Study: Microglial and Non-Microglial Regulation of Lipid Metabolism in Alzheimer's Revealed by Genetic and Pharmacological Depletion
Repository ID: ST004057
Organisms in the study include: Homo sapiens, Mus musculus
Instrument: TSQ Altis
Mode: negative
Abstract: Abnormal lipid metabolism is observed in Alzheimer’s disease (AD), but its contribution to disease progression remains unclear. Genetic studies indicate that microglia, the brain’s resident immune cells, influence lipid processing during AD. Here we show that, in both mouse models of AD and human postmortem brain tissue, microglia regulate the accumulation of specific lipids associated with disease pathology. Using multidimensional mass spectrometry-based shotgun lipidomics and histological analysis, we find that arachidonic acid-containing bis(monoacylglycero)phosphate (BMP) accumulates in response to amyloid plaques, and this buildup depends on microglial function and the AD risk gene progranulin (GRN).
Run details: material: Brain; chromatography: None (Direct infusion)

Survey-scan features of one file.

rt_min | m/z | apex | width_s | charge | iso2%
0.61 | 649.0 | 7.2e4 | 19 | - | -
0.61 | 617.6 | 6.8e4 | 9 | - | -
0.61 | 611.1 | 6.2e4 | 30 | - | -
0.61 | 830.9 | 5.7e4 | 12 | - | -
0.63 | 683.2 | 7.4e4 | 18 | - | -
0.63 | 787.4 | 7.1e4 | 12 | - | -
0.63 | 652.9 | 7.0e4 | 28 | - | -
0.63 | 641.2 | 6.8e4 | 20 | - | -
0.63 | 698.5 | 6.5e4 | 10 | - | -
0.63 | 681.8 | 6.1e4 | 11 | - | -
0.63 | 622.4 | 4.5e4 | 8 | - | -
0.63 | 982.1 | 3.7e4 | 9 | - | -
0.63 | 875.0 | 3.5e4 | 6 | - | -
0.63 | 974.8 | 3.4e4 | 7 | - | -
0.63 | 971.8 | 2.5e4 | 7 | - | -
0.64 | 812.0 | 8.6e4 | 12 | - | -
0.64 | 733.3 | 7.2e4 | 9 | - | -
0.64 | 803.0 | 6.4e4 | 17 | - | -
0.64 | 707.7 | 6.2e4 | 5 | - | -
0.64 | 644.9 | 5.6e4 | 23 | - | -
0.64 | 650.5 | 5.4e4 | 18 | - | -
0.64 | 758.0 | 5.1e4 | 13 | - | -
0.64 | 894.3 | 4.7e4 | 6 | - | -
0.64 | 891.0 | 4.7e4 | 7 | - | -
0.64 | 976.5 | 4.0e4 | 5 | - | -
0.64 | 925.2 | 3.8e4 | 6 | - | -
0.64 | 951.0 | 3.6e4 | 5 | - | -
0.64 | 960.9 | 3.3e4 | 6 | - | -
0.64 | 946.0 | 2.6e4 | 7 | - | -
0.65 | 691.3 | 7.8e4 | 18 | - | -
0.65 | 690.4 | 5.7e4 | 10 | - | -
0.65 | 623.8 | 5.5e4 | 12 | - | -
0.65 | 714.7 | 5.2e4 | 6 | - | -
0.67 | 724.5 | 1.2e5 | 32 | - | -
0.67 | 816.2 | 8.8e4 | 6 | - | -
0.67 | 623.1 | 6.4e4 | 9 | - | -
0.67 | 704.7 | 6.2e4 | 7 | - | -
0.67 | 962.5 | 4.9e4 | 13 | - | -
0.67 | 943.2 | 4.4e4 | 6 | - | -
0.67 | 654.6 | 4.0e4 | 7 | - | -
0.68 | 613.3 | 7.7e4 | 10 | - | -
0.68 | 680.3 | 7.2e4 | 6 | - | -
0.68 | 801.0 | 6.4e4 | 11 | - | -
0.68 | 642.1 | 6.3e4 | 22 | - | -
0.68 | 867.3 | 6.2e4 | 7 | - | -
0.68 | 881.4 | 6.1e4 | 15 | - | -
0.68 | 813.6 | 6.0e4 | 5 | - | -
0.68 | 621.0 | 6.0e4 | 28 | - | -
0.68 | 934.2 | 5.2e4 | 14 | - | -
0.68 | 682.2 | 5.2e4 | 4 | - | -
0.68 | 666.3 | 5.0e4 | 10 | - | -
0.68 | 930.5 | 4.7e4 | 18 | - | -
0.68 | 855.8 | 4.5e4 | 6 | - | -
0.68 | 652.1 | 4.1e4 | 9 | - | -
0.68 | 965.6 | 3.9e4 | 19 | - | -
0.68 | 999.2 | 2.9e4 | 6 | - | -
0.68 | 937.9 | 2.9e4 | 4 | - | -
0.69 | 646.7 | 6.5e4 | 18 | - | -
0.69 | 892.6 | 6.5e4 | 8 | - | -
0.69 | 887.6 | 5.7e4 | 20 | - | -
0.69 | 897.3 | 5.1e4 | 21 | - | -
0.69 | 973.2 | 4.0e4 | 16 | - | -
0.69 | 992.7 | 3.9e4 | 14 | - | -
0.69 | 957.2 | 3.6e4 | 21 | - | -
0.69 | 982.8 | 3.6e4 | 6 | - | -
0.71 | 916.0 | 6.2e4 | 7 | - | -
0.71 | 619.3 | 5.9e4 | 21 | - | -
0.71 | 645.3 | 5.9e4 | 9 | - | -
0.71 | 631.7 | 5.4e4 | 10 | - | -
0.71 | 632.7 | 5.3e4 | 9 | - | -
0.71 | 640.6 | 5.0e4 | 10 | - | -
0.72 | 736.2 | 8.0e4 | 3 | - | -
0.72 | 784.1 | 7.7e4 | 6 | - | -
0.72 | 889.0 | 7.5e4 | 9 | - | -
0.72 | 619.8 | 5.8e4 | 14 | - | -
0.72 | 871.7 | 5.6e4 | 10 | - | -
0.72 | 658.0 | 5.5e4 | 8 | - | -
0.72 | 957.6 | 4.5e4 | 10 | - | -
0.72 | 945.1 | 2.9e4 | 6 | - | -
0.73 | 675.0 | 6.1e4 | 14 | - | -
0.73 | 662.9 | 5.5e4 | 9 | - | -
0.73 | 827.0 | 5.4e4 | 30 | - | -
0.73 | 706.0 | 4.6e4 | 13 | - | -
0.73 | 671.5 | 4.5e4 | 5 | - | -
0.73 | 921.3 | 3.9e4 | 19 | - | -
0.73 | 871.1 | 3.7e4 | 10 | - | -
0.73 | 909.8 | 3.6e4 | 6 | - | -
0.73 | 985.6 | 3.4e4 | 8 | - | -
0.73 | 993.7 | 3.1e4 | 18 | - | -
0.75 | 620.7 | 7.5e4 | 12 | - | -
0.75 | 741.6 | 6.6e4 | 23 | - | -
0.75 | 721.3 | 6.1e4 | 30 | - | -
0.75 | 680.9 | 5.8e4 | 9 | - | -
0.75 | 952.7 | 5.7e4 | 5 | - | -
0.75 | 637.2 | 5.4e4 | 14 | - | -
0.75 | 963.0 | 5.4e4 | 7 | 1 | -
0.75 | 660.9 | 5.1e4 | 10 | - | -
0.75 | 663.9 | 4.7e4 | 8 | - | -
0.75 | 994.3 | 3.8e4 | 6 | - | -
0.75 | 894.7 | 3.8e4 | 18 | - | -
